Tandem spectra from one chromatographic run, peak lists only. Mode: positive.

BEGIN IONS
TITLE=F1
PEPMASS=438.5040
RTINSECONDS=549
226.960 13
258.131 10
270.315 17
369.286 12
376.314 10
377.295 8
399.166 9
404.364 12
410.389 9
438.501 100
END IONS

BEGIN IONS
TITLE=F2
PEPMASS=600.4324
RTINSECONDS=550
81.030 56
90.976 35
173.155 100
185.134 80
214.156 59
226.951 46
249.114 35
272.201 33
362.921 49
557.509 33
END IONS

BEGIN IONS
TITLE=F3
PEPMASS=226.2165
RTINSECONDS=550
75.996 12
90.978 83
115.966 14
149.132 14
150.887 15
151.146 14
158.965 100
168.984 12
179.995 14
226.217 70
END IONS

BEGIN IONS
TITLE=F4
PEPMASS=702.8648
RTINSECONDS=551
150.125 21
158.970 30
226.952 100
430.918 27
566.895 16
596.474 16
607.347 16
699.585 17
700.543 17
700.813 16
END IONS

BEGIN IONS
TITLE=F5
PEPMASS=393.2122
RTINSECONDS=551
142.939 18
158.963 24
161.132 23
188.914 16
209.024 14
226.954 16
346.773 15
391.201 17
391.316 17
393.209 100
END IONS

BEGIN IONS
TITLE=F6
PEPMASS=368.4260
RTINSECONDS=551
184.887 8
232.899 9
243.955 11
252.875 9
301.206 11
310.295 10
324.190 8
329.226 7
348.127 7
368.424 100
END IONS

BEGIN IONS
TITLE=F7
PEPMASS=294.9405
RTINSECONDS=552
90.978 29
109.066 14
142.055 17
158.102 16
158.964 78
159.057 13
199.030 13
209.191 21
226.052 17
226.950 100
END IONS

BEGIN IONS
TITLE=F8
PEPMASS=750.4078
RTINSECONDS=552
226.954 15
309.279 12
693.338 17
695.355 13
709.373 100
710.383 63
711.378 23
712.383 11
726.116 10
726.486 11
END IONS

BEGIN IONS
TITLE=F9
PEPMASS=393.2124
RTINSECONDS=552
109.028 4
130.984 10
208.167 10
226.958 14
325.258 8
391.260 6
393.211 100
END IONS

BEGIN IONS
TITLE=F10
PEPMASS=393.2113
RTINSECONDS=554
162.953 2
226.950 5
262.149 7
378.188 6
391.170 7
391.221 7
391.315 6
393.208 100
END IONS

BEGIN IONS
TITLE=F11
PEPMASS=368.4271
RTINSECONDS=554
125.138 11
202.901 12
218.121 12
253.870 10
281.295 11
301.204 15
348.174 12
366.129 11
366.311 11
368.423 100
END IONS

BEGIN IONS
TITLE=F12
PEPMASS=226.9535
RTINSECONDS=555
90.976 100
91.013 12
91.979 14
97.108 13
143.957 12
158.921 12
158.963 88
176.979 12
184.987 11
226.953 22
END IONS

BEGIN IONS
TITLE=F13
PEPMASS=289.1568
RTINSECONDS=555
106.089 22
150.125 23
185.887 22
223.908 32
233.080 35
242.846 31
266.195 18
270.296 47
277.058 20
289.160 100
END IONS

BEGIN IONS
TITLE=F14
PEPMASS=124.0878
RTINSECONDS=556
105.952 31
124.088 100
END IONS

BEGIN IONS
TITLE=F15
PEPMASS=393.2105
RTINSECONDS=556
124.087 13
130.000 11
158.966 10
226.954 12
260.133 11
265.132 14
311.116 9
391.312 11
391.367 10
393.209 100
END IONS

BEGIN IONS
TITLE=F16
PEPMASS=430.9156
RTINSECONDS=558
90.976 22
90.991 12
158.964 33
226.952 100
227.950 12
295.934 11
362.921 11
412.363 15
429.312 17
429.379 13
END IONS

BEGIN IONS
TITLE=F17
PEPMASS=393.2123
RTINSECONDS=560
158.966 21
174.126 21
197.981 24
226.950 23
257.936 20
265.962 22
349.212 26
361.241 18
391.174 19
393.210 100
END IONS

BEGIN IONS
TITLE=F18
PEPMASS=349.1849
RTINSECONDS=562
121.108 4
128.107 1
135.118 5
141.127 3
302.260 3
306.900 5
333.307 6
346.962 4
349.185 100
END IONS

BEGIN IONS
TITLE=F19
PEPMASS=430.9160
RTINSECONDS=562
90.976 23
158.964 41
193.003 10
202.051 10
225.170 17
226.953 100
227.958 10
326.786 10
362.928 13
412.371 10
END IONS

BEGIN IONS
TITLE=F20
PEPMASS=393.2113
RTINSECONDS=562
90.976 9
139.113 12
226.951 11
227.968 8
255.935 10
300.277 8
349.219 10
351.242 7
391.308 9
393.210 100
END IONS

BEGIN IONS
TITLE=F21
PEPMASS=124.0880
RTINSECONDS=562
105.954 18
114.047 22
124.088 100
END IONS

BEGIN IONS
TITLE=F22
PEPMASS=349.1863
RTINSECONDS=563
98.117 6
139.141 5
189.155 4
218.045 5
281.008 5
304.261 5
307.895 6
322.351 5
333.312 4
349.184 100
END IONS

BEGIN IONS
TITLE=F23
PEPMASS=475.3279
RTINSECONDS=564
184.890 21
200.952 21
226.952 30
270.977 20
406.330 38
408.323 19
431.233 21
472.755 32
473.381 35
475.327 100
END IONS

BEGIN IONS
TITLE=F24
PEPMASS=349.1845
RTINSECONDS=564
109.101 4
114.959 3
279.160 3
284.052 3
292.973 4
304.256 5
307.255 3
321.130 3
321.315 3
349.183 100
END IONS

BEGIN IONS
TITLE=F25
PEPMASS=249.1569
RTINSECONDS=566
80.946 31
109.066 25
207.138 27
208.035 26
249.155 100
END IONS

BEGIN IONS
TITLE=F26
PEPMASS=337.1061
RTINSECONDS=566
90.919 46
91.009 61
100.076 51
134.996 45
150.126 76
151.135 100
158.976 59
322.322 51
335.182 50
337.101 94
END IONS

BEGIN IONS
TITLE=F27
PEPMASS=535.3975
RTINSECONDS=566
90.985 19
129.988 21
237.121 18
259.914 18
265.963 28
500.369 20
532.850 19
533.365 23
533.413 21
535.395 100
END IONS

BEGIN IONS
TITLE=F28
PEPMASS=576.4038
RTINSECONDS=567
218.928 68
226.950 67
303.888 64
413.398 69
427.879 82
529.468 72
535.376 92
554.378 68
573.323 68
573.388 100
END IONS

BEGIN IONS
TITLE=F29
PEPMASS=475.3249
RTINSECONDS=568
91.985 19
270.971 15
282.077 17
300.829 18
303.233 17
406.329 22
407.331 24
473.283 17
473.345 19
475.326 100
END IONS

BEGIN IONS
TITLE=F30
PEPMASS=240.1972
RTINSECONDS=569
125.094 18
138.126 9
181.158 7
201.023 9
201.093 8
217.006 6
222.173 10
237.151 9
240.196 100
END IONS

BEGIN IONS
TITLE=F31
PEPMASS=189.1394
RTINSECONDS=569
103.968 9
106.903 14
138.901 19
149.115 14
189.141 100
END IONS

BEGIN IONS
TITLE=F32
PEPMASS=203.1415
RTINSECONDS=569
133.969 74
135.000 100
148.115 85
174.121 85
178.992 77
188.138 89
189.149 87
END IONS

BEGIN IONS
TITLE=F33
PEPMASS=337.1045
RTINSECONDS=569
95.091 43
109.103 50
128.112 49
150.128 76
169.038 43
184.890 45
200.907 41
314.700 42
315.116 47
337.106 100
END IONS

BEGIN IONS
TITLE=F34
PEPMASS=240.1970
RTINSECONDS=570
90.979 8
95.079 7
97.099 8
125.098 7
128.107 10
153.105 8
158.961 7
165.161 8
173.083 7
240.196 100
END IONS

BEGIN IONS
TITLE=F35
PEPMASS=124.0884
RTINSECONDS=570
105.956 24
107.069 10
124.088 100
END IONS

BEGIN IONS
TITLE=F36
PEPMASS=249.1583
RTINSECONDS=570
120.985 12
123.056 9
145.016 9
150.125 8
170.067 10
207.135 12
224.788 13
247.113 12
249.158 100
END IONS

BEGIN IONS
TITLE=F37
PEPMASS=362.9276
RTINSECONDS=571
90.978 46
158.965 33
159.964 8
226.953 100
227.965 8
228.953 8
240.063 11
297.052 8
318.120 9
361.169 19
END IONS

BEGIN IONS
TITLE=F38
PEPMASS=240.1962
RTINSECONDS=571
125.105 11
129.986 11
140.117 9
152.104 5
164.155 13
167.075 13
173.078 10
181.158 10
240.197 100
END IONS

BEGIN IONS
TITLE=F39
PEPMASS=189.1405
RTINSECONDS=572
119.084 24
129.991 31
130.961 16
134.096 17
147.931 29
149.118 21
167.956 10
174.135 17
175.134 22
189.137 100
END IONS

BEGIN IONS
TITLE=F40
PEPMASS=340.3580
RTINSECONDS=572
97.099 14
103.108 21
128.105 12
227.218 19
229.241 13
300.340 14
322.333 12
326.186 12
338.345 19
340.360 100
END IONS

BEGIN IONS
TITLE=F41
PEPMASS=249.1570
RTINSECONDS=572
90.976 38
191.073 32
249.156 100
END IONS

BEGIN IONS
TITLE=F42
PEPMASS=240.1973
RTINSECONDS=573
114.092 10
120.089 12
125.100 11
181.157 8
184.095 3
228.838 7
240.199 100
END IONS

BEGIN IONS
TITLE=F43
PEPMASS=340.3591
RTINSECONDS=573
102.088 23
125.100 23
151.126 28
270.974 28
271.115 23
299.192 18
300.864 18
322.337 28
338.339 19
340.359 100
END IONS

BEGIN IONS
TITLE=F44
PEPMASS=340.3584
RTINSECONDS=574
102.093 16
150.127 15
163.144 16
254.254 20
273.167 16
293.822 15
301.143 22
321.297 14
338.351 15
340.360 100
END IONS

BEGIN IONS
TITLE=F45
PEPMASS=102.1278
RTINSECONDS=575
84.946 16
102.129 100
END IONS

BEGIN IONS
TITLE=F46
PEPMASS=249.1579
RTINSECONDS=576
247.721 17
248.112 33
248.137 21
248.862 11
249.156 100
END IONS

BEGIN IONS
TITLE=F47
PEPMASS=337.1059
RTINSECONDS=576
111.118 55
116.056 66
136.112 63
150.127 58
163.149 57
209.191 52
242.954 65
268.265 49
321.318 100
335.156 52
END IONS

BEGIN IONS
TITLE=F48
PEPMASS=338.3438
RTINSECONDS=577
125.103 74
136.103 64
150.128 69
151.129 55
241.229 51
279.259 52
319.213 69
321.315 56
336.330 61
338.339 100
END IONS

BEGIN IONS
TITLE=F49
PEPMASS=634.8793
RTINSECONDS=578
90.974 31
158.965 30
177.109 18
226.952 100
226.982 18
227.950 20
362.925 81
430.908 36
498.905 28
500.850 18
END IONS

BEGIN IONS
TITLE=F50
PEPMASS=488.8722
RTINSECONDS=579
159.024 33
198.951 28
216.924 84
217.097 32
218.919 30
226.953 100
337.119 41
352.894 31
486.519 27
487.354 66
END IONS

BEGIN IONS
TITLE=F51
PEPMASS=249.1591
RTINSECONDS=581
209.859 16
246.901 8
249.159 100
END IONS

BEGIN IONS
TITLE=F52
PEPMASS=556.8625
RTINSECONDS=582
226.954 100
284.901 30
294.939 24
311.295 24
352.893 35
352.920 24
354.891 27
362.942 29
420.892 46
554.823 26
END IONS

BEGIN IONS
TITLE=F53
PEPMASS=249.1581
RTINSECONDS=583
244.362 4
249.155 100
END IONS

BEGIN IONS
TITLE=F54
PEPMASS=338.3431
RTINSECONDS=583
100.080 57
121.103 61
125.129 49
135.116 68
150.128 100
181.166 47
202.957 70
223.203 54
303.309 43
321.324 45
END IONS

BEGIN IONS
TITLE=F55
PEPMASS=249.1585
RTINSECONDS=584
207.089 16
208.162 25
209.073 26
232.146 3
234.113 33
249.160 100
END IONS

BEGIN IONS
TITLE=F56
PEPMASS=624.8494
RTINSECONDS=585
211.096 27
212.999 22
226.952 62
311.300 28
352.887 36
420.883 36
488.861 20
621.443 29
622.452 100
622.511 39
END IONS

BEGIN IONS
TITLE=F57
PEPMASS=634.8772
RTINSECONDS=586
158.964 24
159.984 16
211.089 23
226.952 100
362.924 42
430.918 43
498.897 22
619.729 16
631.431 16
632.460 18
END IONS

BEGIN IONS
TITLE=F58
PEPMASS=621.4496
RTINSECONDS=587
216.925 9
226.950 22
311.295 9
352.897 13
430.910 10
556.817 10
618.091 11
619.432 16
619.469 14
621.448 100
END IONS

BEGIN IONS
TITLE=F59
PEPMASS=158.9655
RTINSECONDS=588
90.977 100
91.052 7
91.979 9
131.963 10
158.965 21
END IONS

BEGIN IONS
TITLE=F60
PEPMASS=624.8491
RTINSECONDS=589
159.977 33
218.917 48
226.954 68
311.290 28
420.880 39
488.876 40
490.880 30
599.409 30
621.464 34
622.463 100
END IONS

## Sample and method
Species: Homo sapiens
Mass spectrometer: maXis
Method: maXis Impact, ESI positive
Extract: ethanol-water (1:1)
Time: 4 months after first collection (Time2)
Material: phone surface swab
Study: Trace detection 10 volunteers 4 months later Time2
